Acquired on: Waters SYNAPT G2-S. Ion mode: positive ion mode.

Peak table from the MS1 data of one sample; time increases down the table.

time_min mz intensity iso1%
20.19 395.792 3.3e2 -
20.19 357.808 3.1e2 -
20.19 251.868 3.0e2 -
20.19 407.792 2.8e2 -
20.19 219.861 2.5e2 -
20.19 467.797 2.4e2 -
20.19 507.752 2.3e2 -
20.19 418.880 2.2e2 -
20.19 309.848 2.0e2 -
20.19 468.755 1.8e2 -
20.19 448.774 1.5e2 -
20.25 234.864 8.4e2 -
20.25 334.821 5.3e2 -
20.25 209.939 3.3e2 -
20.25 417.811 3.1e2 -
20.25 419.778 2.8e2 -
20.25 289.863 2.4e2 -
20.25 283.885 1.8e2 -
20.33 369.834 9.0e2 -
20.33 296.905 6.9e2 -
20.33 241.885 6.1e2 -
20.33 347.845 5.6e2 -
20.33 309.861 5.5e2 -
20.33 348.887 4.3e2 -
20.33 391.823 2.7e2 -
20.33 411.800 2.7e2 -
20.33 314.848 2.6e2 -
20.33 457.769 2.3e2 -
20.33 369.802 2.0e2 -
20.33 391.811 1.9e2 -
20.33 335.829 1.9e2 -
20.38 360.883 5.4e2 -
20.38 330.850 4.5e2 -
20.38 340.840 4.3e2 -
20.38 393.823 3.3e2 -
20.38 355.072 2.4e2 -
20.38 413.788 2.4e2 -
20.38 178.910 2.1e2 -
20.46 313.887 4.1e2 -
20.46 400.801 3.3e2 -
20.46 459.801 2.5e2 -
20.46 323.834 2.2e2 -
20.46 419.805 2.1e2 -
20.46 403.815 2.0e2 -
20.52 140.960 6.0e2 -
20.52 257.147 4.8e2 -
20.52 188.938 4.7e2 -
20.52 461.769 3.6e2 -
20.52 351.833 3.3e2 -
20.52 474.774 3.1e2 -
20.52 341.825 3.1e2 -
20.52 126.972 2.9e2 -
20.52 355.803 2.5e2 -
20.52 368.839 2.4e2 -
20.52 270.976 2.1e2 -
20.58 269.914 6.6e2 -
20.58 269.875 5.7e2 -
20.58 270.914 3.9e2 -
20.58 264.860 3.5e2 -
20.58 242.925 3.2e2 -
20.58 401.799 2.4e2 -
20.58 168.917 1.7e2 -
20.58 333.818 1.7e2 -
20.66 302.888 4.2e2 -
20.66 314.882 3.6e2 -
20.66 414.273 3.4e2 -
20.66 425.827 3.0e2 -
20.66 248.880 2.7e2 -
20.66 529.758 2.5e2 -
20.66 193.941 2.3e2 -
20.66 456.763 2.3e2 -
20.66 316.868 2.3e2 -
20.66 269.905 2.1e2 -
20.66 453.789 2.0e2 -
20.66 352.827 1.9e2 -
20.71 290.856 5.7e2 -
20.71 162.938 4.0e2 -
20.71 206.902 3.7e2 -
20.71 179.919 3.6e2 -
20.71 169.933 3.5e2 -
20.71 281.861 3.2e2 -
20.71 246.857 2.5e2 -
20.71 304.895 2.3e2 -
20.71 501.771 2.0e2 -
20.79 385.848 6.3e2 -
20.79 552.749 6.1e2 24
20.79 331.841 5.4e2 -
20.79 362.923 4.7e2 -
20.79 424.790 2.4e2 -
20.79 486.765 2.2e2 -
20.79 343.839 2.2e2 -
20.79 272.883 1.8e2 -
20.85 328.878 7.4e2 -
20.85 251.871 5.1e2 -
20.85 246.891 4.8e2 -
20.85 234.902 4.4e2 -
20.85 290.864 3.6e2 -
20.85 396.798 3.1e2 -
20.85 264.900 3.1e2 -
20.85 330.874 3.0e2 -
20.85 470.790 2.6e2 -
20.85 429.769 2.5e2 -
20.85 382.829 2.4e2 -
20.85 168.913 2.2e2 -
20.85 439.787 2.1e2 -
20.85 556.724 1.7e2 -
20.85 229.893 1.7e2 -
20.85 414.763 1.7e2 -
20.93 348.070 6.8e2 -
20.93 402.813 5.0e2 -
20.93 389.815 4.2e2 -
20.93 395.794 4.0e2 -
20.93 368.835 3.8e2 -
20.93 407.791 3.7e2 -
20.93 411.756 3.4e2 -
20.93 412.762 3.3e2 -
20.93 419.775 3.0e2 -
20.93 262.925 2.6e2 -
20.93 507.780 2.3e2 -
20.93 467.818 2.3e2 -
20.98 209.930 9.8e2 -
20.98 367.836 5.2e2 -
20.98 345.858 4.0e2 -
20.98 348.884 3.6e2 -
20.98 315.878 3.2e2 -
20.98 434.777 3.0e2 -
20.98 251.907 2.7e2 -
20.98 459.770 2.7e2 -
20.98 373.816 2.6e2 -
20.98 389.782 2.2e2 -
20.98 352.833 1.6e2 -
21.04 407.825 5.6e2 -
21.04 310.872 3.7e2 -
21.04 266.913 3.3e2 -
21.04 447.778 2.9e2 -
21.04 332.851 2.3e2 -
21.04 302.857 2.0e2 -
21.04 397.834 2.0e2 -
21.12 409.818 3.7e2 -
21.12 168.923 2.7e2 -
21.12 225.911 2.4e2 -
21.12 364.823 2.3e2 -
21.18 280.867 3.8e2 -
21.18 374.813 2.0e2 -
21.18 207.985 1.9e2 -
21.26 309.858 5.1e2 -
21.26 325.835 4.8e2 -
21.26 318.859 4.8e2 -
21.26 323.834 4.4e2 -
21.26 246.865 3.2e2 -
21.26 251.898 2.8e2 -
21.26 291.855 2.7e2 -
21.26 441.296 2.1e2 -
21.26 132.904 2.1e2 -
21.26 349.851 2.1e2 -
21.31 227.885 4.4e2 -
21.31 234.899 4.3e2 -
21.31 264.864 3.8e2 -
21.31 199.181 3.5e2 -
21.31 127.039 3.3e2 -
21.31 371.808 2.4e2 -
21.31 332.844 2.2e2 -
21.31 289.924 1.5e2 -
21.39 401.804 4.3e2 -
21.39 229.141 3.8e2 -
21.39 469.793 3.3e2 -
21.39 386.844 3.3e2 -
21.39 395.792 2.6e2 -
21.39 320.864 2.5e2 -
21.39 226.898 2.5e2 -
21.39 484.763 2.4e2 -
21.39 371.834 2.1e2 -
21.39 434.744 1.8e2 -
21.39 372.808 1.6e2 -
21.45 166.959 4.7e2 -
21.45 340.842 3.5e2 -
21.45 357.849 3.1e2 -
21.45 213.923 3.0e2 -
21.45 149.927 3.0e2 -
21.45 336.854 2.7e2 -
21.45 288.862 2.5e2 -
21.45 294.834 2.5e2 -
21.51 135.003 6.4e2 -
21.51 267.878 4.8e2 -
21.51 419.780 4.6e2 -
21.51 192.939 3.7e2 -
21.51 251.901 3.6e2 -
21.51 126.972 3.5e2 -
21.51 264.897 3.0e2 -
21.51 257.150 3.0e2 -
21.51 268.877 3.0e2 -
21.51 174.939 2.7e2 -
21.51 318.849 2.5e2 -
21.51 317.818 2.5e2 -
21.51 185.929 2.3e2 -
21.51 404.811 2.2e2 -
21.51 186.923 2.0e2 -
21.51 382.837 1.5e2 -
21.59 241.883 8.1e2 -
21.59 319.850 3.4e2 -
